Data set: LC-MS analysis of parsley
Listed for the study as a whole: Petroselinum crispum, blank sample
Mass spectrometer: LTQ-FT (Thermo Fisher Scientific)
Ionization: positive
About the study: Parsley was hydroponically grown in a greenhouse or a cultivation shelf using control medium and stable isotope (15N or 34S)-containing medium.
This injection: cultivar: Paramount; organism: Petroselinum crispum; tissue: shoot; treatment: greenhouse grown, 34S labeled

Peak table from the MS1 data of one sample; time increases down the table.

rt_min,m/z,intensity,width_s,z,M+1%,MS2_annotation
38.60,506.3177,1.2e5,13,1,21,
38.63,521.2020,3.9e5,19,1,26,
38.63,556.2394,2.5e5,19,1,27,
38.73,697.1617,4.0e5,13,1,31,
38.73,441.2331,3.1e5,15,1,19,
38.73,406.2437,2.3e5,15,1,15,
38.73,458.2598,1.7e5,13,1,15,
38.76,624.3258,6.3e5,11,1,19,
38.82,564.3219,1.5e6,13,1,20,
38.91,801.1946,1.2e5,13,1,52,
38.94,801.2218,4.5e6,11,1,35,
39.07,333.1907,1.4e5,9,1,18,
39.13,350.2173,2.0e5,15,1,16,
39.16,432.2799,8.6e5,13,1,15,
39.16,771.2126,4.9e5,11,1,41,
39.16,346.1495,2.2e5,17,1,14,
39.16,415.2538,1.2e5,13,1,17,
39.19,388.2541,1.5e5,13,1,16,
39.33,526.2498,1.2e5,32,-,-,
39.36,697.1598,2.2e6,15,1,29,
39.36,535.1086,1.3e5,15,1,21,C24H23O14+
39.43,773.3967,1.5e5,12,1,39,
39.47,387.2008,2.7e6,14,1,16,
39.50,400.2178,2.1e5,16,1,16,
39.53,480.2442,2.1e5,16,1,18,
39.53,463.2177,1.7e5,14,1,19,
39.60,668.3525,2.6e5,11,1,25,
39.63,550.1771,1.5e5,20,1,24,
39.66,727.1710,9.2e5,13,1,29,
39.69,402.2518,3.0e5,14,1,15,
39.72,374.2200,1.8e6,14,1,12,
39.72,339.1834,1.4e5,14,1,15,
39.72,321.1729,1.2e5,14,1,17,
39.78,467.1891,1.3e5,17,1,19,
39.81,446.2590,1.5e6,17,1,15,
39.81,429.2331,2.0e5,15,1,20,
39.81,474.2910,1.2e5,17,1,21,
39.84,679.2238,1.3e5,15,1,31,
39.90,608.3482,1.3e6,14,1,23,
39.94,524.2341,1.2e5,18,1,21,
40.01,727.1712,5.4e5,14,1,30,
40.04,389.2169,1.9e5,16,1,19,
40.14,482.2593,6.2e5,14,1,18,
40.14,491.1913,1.7e5,14,1,23,
40.14,465.2332,1.1e5,14,1,24,
40.17,452.1917,1.3e5,16,1,24,
40.27,476.3058,1.5e6,12,1,17,
40.27,459.2800,1.7e5,12,1,18,
40.37,388.1996,2.7e5,14,1,12,
40.41,712.3783,2.1e5,12,1,28,
40.47,432.2803,2.1e5,14,1,19,
40.51,556.2389,2.6e5,14,1,26,
40.54,522.2184,1.4e5,14,1,23,
40.54,521.2020,1.1e5,14,1,23,
40.64,482.2595,4.2e5,14,1,19,
40.67,389.2167,8.1e5,16,1,16,
40.71,783.1606,1.2e6,15,1,31,
40.71,328.1966,1.7e5,17,1,14,
40.77,363.1648,4.0e5,15,1,14,
40.77,380.1916,1.6e5,15,1,17,
40.83,652.3747,7.3e5,15,1,23,
40.86,813.2082,5.6e5,13,1,33,
40.86,432.1866,2.0e5,17,1,20,
40.89,418.2461,2.5e6,15,1,13,
40.89,365.1990,3.0e5,13,1,14,
40.89,446.2781,3.0e5,17,1,17,
40.95,490.2855,7.4e5,15,1,17,
41.02,465.2332,1.2e5,15,1,25,
41.05,482.2597,2.1e5,14,1,18,
41.08,813.1715,5.8e5,15,1,31,
41.08,458.2597,1.9e5,12,1,18,
41.21,413.1077,3.3e5,19,1,15,
41.24,430.1343,3.7e5,17,1,18,
41.26,520.3323,9.3e5,13,1,19,
41.33,517.2283,1.5e5,13,1,24,
41.36,358.2431,1.2e6,14,1,12,
41.36,341.2170,2.0e5,17,1,17,
41.39,434.2018,7.1e5,16,1,16,
41.46,482.2598,1.3e5,18,-,-,
41.49,465.2332,1.3e5,14,1,19,
41.52,432.2257,7.1e5,16,1,13,
41.52,460.2574,1.3e5,16,1,20,
41.56,480.2437,6.2e5,14,1,18,
41.62,476.3064,3.2e5,12,1,16,
41.62,458.2233,1.2e5,14,1,20,
41.69,696.4012,4.4e5,12,1,28,
41.82,681.1666,2.1e5,13,1,30,
41.82,373.1130,1.6e5,17,1,16,
41.88,462.2721,3.1e6,14,1,15,
41.88,409.2253,2.5e5,14,1,18,
41.91,490.3044,2.1e5,15,1,16,
41.94,611.1607,6.5e5,14,1,24,C27H31O16+
41.94,534.3121,3.8e5,16,1,20,
41.98,536.1976,1.6e5,21,1,19,
42.04,482.2595,4.4e5,14,1,20,
42.14,564.3588,5.6e5,12,1,23,
42.25,372.2225,9.8e5,16,1,12,
42.28,478.2285,2.0e5,15,1,20,
42.28,711.1775,1.5e5,13,1,31,
42.31,599.1964,1.7e6,12,1,27,
42.38,436.2178,3.7e5,19,1,18,
42.38,762.3185,1.2e5,17,1,32,
42.38,401.1808,1.2e5,17,1,20,
42.41,344.1335,2.1e6,22,1,12,
42.41,670.2349,2.2e5,20,1,32,
42.41,608.2191,1.3e5,17,1,32,
42.44,740.4284,1.2e5,13,1,30,
42.53,476.2516,1.9e6,15,1,14,
42.53,473.2020,1.6e5,17,1,27,
42.53,504.2839,1.5e5,14,1,20,
42.53,441.2152,1.4e5,15,1,16,
42.56,609.1452,5.2e5,14,1,29,
42.61,520.3332,2.4e5,14,1,22,
42.67,402.2693,1.7e6,14,1,14,
42.67,385.2433,2.6e5,14,1,17,
42.70,522.2914,1.3e5,14,1,26,
42.70,829.2197,1.2e5,13,1,38,
42.79,506.2984,2.8e6,12,1,17,
42.79,453.2517,2.2e5,14,1,17,
42.79,534.3308,1.2e5,14,1,20,
42.83,430.1343,5.5e5,21,1,15,
42.83,578.3387,2.3e5,16,1,22,
42.93,484.2754,3.9e5,14,1,16,
42.96,690.2396,5.1e5,12,-,-,C33H31F3N9O5+
42.96,608.3855,3.5e5,12,1,25,
42.99,549.2538,1.1e6,16,1,24,
42.99,727.2087,1.9e5,24,1,31,
43.09,480.2441,2.6e5,36,1,20,
43.19,611.1611,1.8e5,14,1,26,C27H31O16+
43.23,690.2396,5.1e5,12,1,34,
43.26,608.2187,4.7e5,15,1,22,
43.26,522.2912,1.5e5,15,1,23,
43.29,503.1905,1.9e6,15,1,25,
43.29,538.2284,4.0e5,15,1,25,
43.35,734.2299,1.6e5,13,1,36,
43.41,520.2780,1.4e6,14,1,15,
43.44,485.2416,1.3e5,14,1,23,
43.50,416.2485,2.2e6,18,1,14,
43.50,564.3593,2.4e5,13,1,22,
43.50,841.3516,1.3e5,13,1,43,
43.53,488.1764,5.5e5,18,1,20,
43.53,471.1498,3.6e5,18,1,21,
43.53,399.2226,2.3e5,18,1,19,
43.53,467.2854,1.7e5,11,1,20,
43.59,550.3247,2.4e6,13,1,20,
43.59,497.2780,2.2e5,15,1,21,
43.75,446.2952,3.1e6,15,1,16,C26H38F2N3O+
43.75,697.1978,4.4e5,13,1,31,
43.75,429.2694,3.6e5,15,1,18,
43.95,503.2483,7.6e5,14,1,20,
43.98,371.2064,3.0e5,14,1,16,
44.02,434.2022,1.4e5,20,1,20,
44.05,499.1810,3.1e5,14,1,20,
44.05,516.2077,2.3e5,14,1,22,
44.08,503.1915,1.4e5,16,1,28,
44.12,374.1445,2.3e5,17,1,15,
44.18,467.2850,4.6e5,13,1,19,
44.21,564.3042,8.6e5,14,1,15,
44.24,345.0830,1.7e5,19,1,13,
44.27,608.3857,2.2e5,14,1,24,
44.27,581.1506,1.7e5,16,1,29,
44.31,594.3506,2.3e6,12,1,22,
44.31,541.3044,1.4e5,12,1,20,
44.37,404.1914,4.6e5,15,1,15,
44.53,388.2359,6.4e5,15,1,12,
44.59,460.2746,2.2e6,15,1,16,
44.59,443.2489,2.2e5,15,1,18,
44.62,436.2180,2.4e5,22,1,20,
44.65,694.2196,4.5e5,16,1,25,
44.65,478.1560,1.1e5,18,1,19,
44.69,490.3215,3.4e6,14,1,19,
44.69,473.2958,4.0e5,14,1,19,
44.72,787.2086,6.1e5,14,1,35,
44.72,817.2199,1.6e5,12,1,40,
44.85,505.2636,3.2e6,13,1,22,
44.85,373.2220,6.2e5,13,1,17,
44.95,608.3309,6.5e5,14,1,21,
44.98,638.3774,1.1e6,14,1,24,
44.98,652.4121,1.3e5,14,1,26,
45.08,433.1128,5.5e5,14,1,19,
45.12,847.2299,2.2e5,24,1,37,
45.12,414.2335,1.7e5,14,1,17,
45.15,817.2184,5.2e5,22,1,35,
45.18,567.1712,2.1e5,14,1,24,
45.21,695.1450,9.5e5,14,1,27,
45.25,813.2090,3.2e5,43,1,33,
45.34,433.1705,5.6e5,16,1,17,
45.34,450.1970,4.8e5,11,1,17,
45.34,467.2853,1.4e5,13,1,22,
45.43,430.1342,1.7e6,19,1,15,
45.43,845.2724,2.7e5,14,1,42,
45.43,635.2555,2.2e5,16,1,37,
45.43,681.2248,1.7e5,14,1,31,
45.46,697.1620,6.7e5,14,1,27,
45.46,842.2363,3.4e5,16,1,37,
45.49,432.2621,1.9e6,14,1,13,
45.49,413.1080,6.1e5,19,1,17,
45.49,825.2098,3.9e5,16,1,39,
45.49,497.1143,2.2e5,14,1,18,
45.49,460.2941,1.2e5,14,1,18,
45.49,651.1567,1.2e5,11,1,33,
45.52,504.3019,7.3e5,16,1,19,
45.52,900.2792,4.3e5,16,1,39,
45.52,667.1516,3.6e5,12,1,31,
45.52,397.2255,2.0e5,14,1,18,
45.55,488.1759,3.0e6,16,1,18,
45.55,471.1494,2.4e6,14,1,17,
45.55,534.3483,1.9e6,14,1,19,
45.55,307.1023,1.2e6,14,1,11,
45.55,719.2041,3.1e5,16,1,32,
45.55,883.2520,3.0e5,14,1,36,
45.55,777.2463,2.8e5,13,1,33,
45.55,958.3208,2.8e5,14,1,51,
45.55,555.1562,2.5e5,14,1,24,
45.55,941.2946,2.5e5,13,1,44,
45.55,517.3226,2.4e5,14,1,25,
45.55,348.1292,1.9e5,18,1,16,
45.55,325.1131,1.6e5,14,1,13,
45.58,682.4053,2.6e5,15,1,29,
45.58,613.1985,2.3e5,13,1,27,
45.61,665.2833,1.2e5,13,1,29,
45.64,652.3581,4.6e5,13,1,22,
45.64,1035.3009,3.7e5,9,1,44,
45.64,977.2594,2.3e5,11,1,47,
45.70,565.1416,5.4e5,33,1,51,
45.80,565.1543,2.5e7,25,1,25,
45.89,433.1711,2.9e5,19,1,19,
45.96,1129.3030,2.4e6,31,1,52,
46.12,726.4320,1.4e5,12,1,33,
46.21,696.3846,3.7e5,12,1,26,
46.21,993.2904,1.5e5,16,1,41,
46.26,446.1660,5.7e5,17,1,17,
46.26,429.1393,5.3e5,17,1,15,
46.28,578.3745,1.6e6,14,1,23,
46.28,561.3492,1.5e5,16,1,25,
46.34,476.2879,4.7e6,15,1,13,
46.37,441.2518,3.7e5,15,1,18,
46.37,1159.3173,2.8e5,19,1,62,
46.37,548.3287,2.1e5,17,1,24,
46.44,595.1649,5.4e6,16,1,24,
46.44,1189.3292,4.9e5,12,1,52,
46.44,449.1084,2.5e5,14,1,21,C21H21O11+
46.61,488.1768,1.6e5,17,1,22,
46.67,667.1504,8.3e5,11,1,28,
46.73,697.1622,2.2e5,15,1,31,
46.76,740.4110,2.1e5,13,1,33,
46.86,595.1649,1.0e7,21,1,25,C27H31O15+
46.86,1189.3255,1.4e6,17,1,56,
46.99,622.4007,1.1e6,13,1,24,
47.08,520.3141,4.9e6,15,1,16,
47.11,485.2780,4.6e5,15,1,18,
47.11,373.2224,1.8e5,13,1,19,
47.11,597.1821,1.2e5,9,1,25,
47.17,438.2337,3.4e5,13,1,17,
47.30,651.1545,7.6e6,18,1,27,
47.30,1301.3091,2.4e5,14,1,66,
47.59,666.4274,4.3e5,14,1,28,
47.65,900.3802,1.4e5,11,1,47,
47.71,433.1125,1.6e6,15,1,17,
47.74,434.2025,1.2e5,19,1,23,
47.77,564.3401,5.3e6,13,1,20,
47.77,529.3044,4.4e5,13,1,21,
47.81,679.2986,2.9e5,14,1,30,
47.87,486.2553,1.2e5,14,1,22,
47.97,1301.3103,1.5e6,14,1,61,
48.11,646.2434,1.9e5,18,1,16,
48.11,656.1398,1.8e5,16,1,16,
48.11,661.2218,1.2e5,16,-,-,
48.14,651.1159,9.0e5,23,1,34,
48.14,651.1676,4.7e5,25,-,-,
48.14,710.4567,1.6e5,14,1,34,
48.18,651.1541,7.3e7,27,1,28,
48.30,490.1931,2.3e5,18,1,20,
48.38,608.3517,1.2e5,14,1,19,
48.41,608.3678,2.9e6,12,1,25,
48.41,573.3320,2.5e5,14,1,26,
48.54,598.2300,2.8e5,23,1,28,
48.70,1331.3205,5.2e5,21,1,61,
48.79,434.2027,2.0e5,17,1,18,
48.89,627.3242,1.6e5,20,1,33,
48.92,457.2077,1.3e5,16,1,27,
48.95,652.3931,2.2e6,13,1,25,
48.95,617.3580,1.8e5,15,1,29,
48.95,681.1845,1.8e5,33,-,-,
49.03,1361.3304,1.0e6,44,1,65,
49.10,681.1868,2.3e5,21,1,31,
49.10,681.1228,2.1e5,24,1,30,
49.13,681.1650,2.4e7,41,1,32,
49.13,1363.3383,2.8e5,42,1,37,
49.23,551.1408,1.6e5,19,1,29,
49.29,679.2970,3.1e6,15,1,35,
49.29,446.1660,9.8e5,20,1,17,
49.29,411.1292,1.3e5,19,1,21,
49.32,429.1397,3.4e5,19,1,17,
49.32,1109.3031,1.3e5,19,1,54,
49.43,696.4194,1.4e6,12,1,27,
49.52,651.1549,2.1e6,60,1,26,
49.55,1417.3227,1.2e5,16,1,68,
49.69,737.1548,9.3e6,18,1,29,
49.69,1473.3129,1.6e5,16,1,71,
49.79,459.2228,3.4e5,15,1,18,
49.85,665.2085,5.7e5,15,1,28,
49.91,740.4463,6.1e5,13,1,30,
49.95,823.2311,1.9e5,13,1,38,
50.04,466.2650,3.4e5,17,1,17,
50.11,713.3241,2.4e5,21,1,29,
50.11,730.3511,1.2e5,19,1,33,
50.17,609.1823,1.7e5,11,1,30,
50.33,784.4738,1.9e5,12,1,32,
50.40,519.1123,1.3e7,20,1,22,
50.40,1255.2659,1.5e5,20,1,58,
50.43,1037.2213,6.1e5,16,1,45,
50.43,519.1018,2.7e5,22,1,32,
50.43,519.1251,1.3e5,20,1,22,
50.53,767.1674,2.5e5,35,1,32,
50.69,466.2649,1.6e5,14,1,18,
50.95,737.1931,3.4e5,18,1,31,
50.98,1067.2325,1.3e5,16,1,56,
51.02,549.1230,5.1e6,33,1,22,
51.02,1097.2438,1.7e5,31,-,-,
51.08,679.1877,1.8e5,18,1,29,
51.12,677.2824,2.9e5,14,1,35,
51.37,549.1603,1.4e5,16,1,28,
51.47,610.2343,3.3e5,16,1,24,
51.61,857.2139,1.4e5,14,1,47,
51.65,460.1813,2.9e5,18,1,19,
52.02,466.2644,6.3e5,24,1,18,
52.05,607.1652,1.4e6,14,1,26,
52.08,751.2063,2.1e6,18,1,32,
52.08,693.1661,7.0e5,16,1,30,
52.18,442.2648,1.5e5,14,1,23,
52.32,721.2334,6.0e5,15,1,33,
52.39,695.1804,1.5e6,17,1,28,
52.46,416.1916,1.3e5,17,1,20,
52.67,827.2026,1.8e5,17,1,37,
52.89,535.1910,1.2e5,15,1,28,
52.92,797.1915,4.6e5,15,1,37,
53.22,466.2645,2.2e5,15,1,20,
53.59,635.1594,1.7e6,16,1,26,
54.10,655.1649,6.6e5,13,1,28,
54.24,807.2319,1.6e6,15,1,35,
54.75,625.1539,2.2e6,15,1,28,
54.75,642.1818,2.9e5,15,1,28,
54.90,490.1707,1.7e5,22,1,23,
55.45,655.1663,1.6e5,15,1,28,
55.48,951.3509,1.3e5,19,1,43,
55.51,634.2129,7.2e5,21,1,28,
55.55,453.1393,3.6e5,21,1,19,
55.58,617.1862,8.5e5,21,1,27,
55.65,1117.2859,2.7e5,19,1,53,
55.69,395.0970,9.8e5,23,1,14,
55.69,1134.3119,2.6e5,23,1,58,
55.76,559.1439,2.9e6,23,1,24,
55.76,576.1705,2.0e6,25,1,26,
55.97,490.1708,1.6e5,17,1,21,
56.41,634.2124,4.1e6,25,1,28,
56.41,1250.3979,8.3e5,19,1,59,
56.44,453.1387,5.1e6,21,1,17,
56.44,617.1859,4.0e6,21,1,27,
56.44,471.1495,1.9e6,21,1,17,
56.44,1069.3219,7.4e5,17,1,50,
56.44,1233.3709,7.2e5,17,1,69,
56.44,649.2142,1.3e5,14,1,32,
56.44,680.3032,1.3e5,14,1,32,
56.44,634.1954,1.3e5,23,1,34,
56.44,435.1293,1.2e5,25,1,25,
56.48,905.2739,6.7e5,17,1,44,
56.48,721.1994,3.6e5,16,1,34,
56.57,1192.3560,5.1e5,12,1,60,
56.57,1011.2799,3.9e5,14,1,48,
56.61,1175.3280,5.4e5,14,1,69,
56.61,847.2314,4.8e5,12,1,42,
56.77,954.2412,3.6e5,27,-,-,
56.80,413.1077,1.9e6,29,1,14,
56.80,807.2001,3.8e5,29,1,43,
56.80,436.1244,2.9e5,31,1,21,
56.80,1183.2824,1.7e5,25,1,54,
56.80,541.1350,1.5e5,16,1,28,
56.83,789.1875,2.2e6,27,1,32,
56.83,576.1569,1.2e5,38,1,30,
56.87,395.0968,7.3e6,29,1,14,
56.87,559.1441,4.8e6,31,1,24,
56.87,576.1707,3.4e6,36,1,23,
56.90,1117.2826,2.3e6,27,1,56,
56.90,953.2375,6.9e5,27,-,-,
56.94,1117.2213,1.2e5,27,1,56,
56.97,541.1352,1.3e5,10,-,-,
57.00,1134.3107,1.3e6,34,1,53,
57.31,833.2495,3.7e5,15,1,36,
57.37,473.1442,1.1e5,19,1,24,
58.32,305.1018,2.2e5,19,1,14,
58.39,490.1706,2.1e5,19,1,22,
58.53,735.2111,1.1e6,17,1,32,
58.71,559.1445,1.7e5,26,1,28,
59.08,634.2129,1.2e5,22,1,30,
59.27,735.2127,1.4e5,18,1,36,
59.68,576.1707,2.7e5,27,1,26,
59.71,559.1441,3.3e5,24,1,25,
64.13,928.4613,3.1e5,14,1,44,
64.13,926.4668,1.3e5,14,1,47,
